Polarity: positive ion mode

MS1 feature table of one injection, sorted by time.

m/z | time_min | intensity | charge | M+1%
673.531 | 15.30 | 3.8e1 | - | -
373.100 | 15.31 | 1.1e2 | - | -
445.322 | 15.31 | 8.2e1 | - | -
335.277 | 15.31 | 7.5e1 | - | -
453.785 | 15.31 | 6.2e1 | - | -
421.352 | 15.31 | 5.7e1 | - | -
568.579 | 15.31 | 5.5e1 | - | -
380.327 | 15.31 | 5.4e1 | - | -
678.245 | 15.31 | 4.3e1 | - | -
113.016 | 15.32 | 1.2e2 | - | -
284.911 | 15.32 | 1.0e2 | - | -
574.534 | 15.32 | 9.5e1 | - | -
602.555 | 15.32 | 7.1e1 | - | -
142.992 | 15.32 | 6.7e1 | - | -
101.508 | 15.32 | 5.4e1 | - | -
624.634 | 15.32 | 5.4e1 | - | -
520.145 | 15.32 | 5.3e1 | - | -
686.554 | 15.32 | 4.8e1 | - | -
243.884 | 15.33 | 1.3e2 | - | -
532.481 | 15.33 | 1.2e2 | - | -
466.426 | 15.33 | 1.2e2 | - | -
518.467 | 15.33 | 1.1e2 | - | -
546.498 | 15.33 | 1.0e2 | - | -
535.501 | 15.33 | 9.1e1 | - | -
530.459 | 15.33 | 9.0e1 | - | -
509.486 | 15.33 | 8.9e1 | - | -
556.174 | 15.33 | 8.6e1 | 1 | 45
512.515 | 15.33 | 8.1e1 | - | -
672.529 | 15.33 | 7.1e1 | - | -
594.593 | 15.33 | 7.0e1 | - | -
165.992 | 15.33 | 6.6e1 | - | -
423.341 | 15.33 | 6.3e1 | - | -
491.428 | 15.33 | 5.7e1 | - | -
716.547 | 15.33 | 5.3e1 | - | -
610.628 | 15.33 | 5.1e1 | - | -
571.195 | 15.33 | 3.8e1 | - | -
448.387 | 15.33 | 3.7e1 | - | -
223.064 | 15.33 | 3.6e1 | - | -
492.448 | 15.34 | 1.1e2 | - | -
478.440 | 15.34 | 9.1e1 | - | -
571.473 | 15.34 | 8.1e1 | - | -
561.518 | 15.34 | 7.9e1 | - | -
559.131 | 15.34 | 7.2e1 | 1 | 53
537.145 | 15.34 | 7.1e1 | - | -
517.444 | 15.34 | 6.1e1 | - | -
616.581 | 15.34 | 5.9e1 | - | -
473.355 | 15.34 | 5.5e1 | - | -
447.350 | 15.34 | 5.3e1 | - | -
646.623 | 15.34 | 5.2e1 | - | -
501.398 | 15.34 | 5.0e1 | - | -
623.632 | 15.34 | 3.7e1 | - | -
504.450 | 15.35 | 9.9e1 | - | -
608.601 | 15.35 | 8.4e1 | - | -
634.626 | 15.35 | 7.2e1 | - | -
537.157 | 15.35 | 6.3e1 | - | -
489.413 | 15.35 | 5.2e1 | - | -
703.548 | 15.35 | 4.9e1 | - | -
529.424 | 15.35 | 8.5e1 | - | -
519.141 | 15.35 | 8.5e1 | - | -
632.603 | 15.35 | 7.3e1 | - | -
142.991 | 15.35 | 6.3e1 | - | -
475.404 | 15.35 | 5.7e1 | - | -
619.451 | 15.35 | 4.0e1 | - | -
144.983 | 15.36 | 1.1e2 | - | -
578.558 | 15.36 | 8.8e1 | - | -
483.462 | 15.36 | 8.5e1 | - | -
620.606 | 15.36 | 8.1e1 | - | -
590.566 | 15.36 | 8.1e1 | 1 | 56
270.278 | 15.36 | 6.7e1 | - | -
146.981 | 15.36 | 6.2e1 | - | -
453.406 | 15.36 | 5.3e1 | - | -
355.065 | 15.36 | 4.6e1 | - | -
428.414 | 15.36 | 3.6e1 | - | -
467.428 | 15.37 | 7.2e1 | - | -
411.355 | 15.37 | 4.8e1 | - | -
672.642 | 15.37 | 3.7e1 | - | -
468.445 | 15.38 | 1.2e2 | - | -
186.981 | 15.38 | 1.2e2 | - | -
584.485 | 15.38 | 9.7e1 | 1 | 60
540.441 | 15.38 | 8.4e1 | - | -
100.012 | 15.38 | 7.8e1 | - | -
493.447 | 15.38 | 7.5e1 | - | -
594.274 | 15.38 | 7.2e1 | - | -
491.437 | 15.38 | 6.5e1 | - | -
746.568 | 15.38 | 6.4e1 | - | -
357.261 | 15.38 | 6.0e1 | - | -
633.594 | 15.38 | 4.9e1 | - | -
619.587 | 15.38 | 4.8e1 | - | -
442.438 | 15.38 | 4.2e1 | - | -
538.521 | 15.39 | 1.1e2 | 1 | 48
560.509 | 15.39 | 1.0e2 | - | -
438.382 | 15.39 | 9.5e1 | - | -
470.465 | 15.39 | 9.3e1 | - | -
554.451 | 15.39 | 6.8e1 | - | -
422.371 | 15.39 | 6.6e1 | - | -
463.394 | 15.39 | 5.7e1 | - | -
421.345 | 15.39 | 5.7e1 | - | -
662.646 | 15.39 | 5.5e1 | - | -
448.374 | 15.39 | 4.6e1 | - | -
540.448 | 15.40 | 1.0e2 | - | -
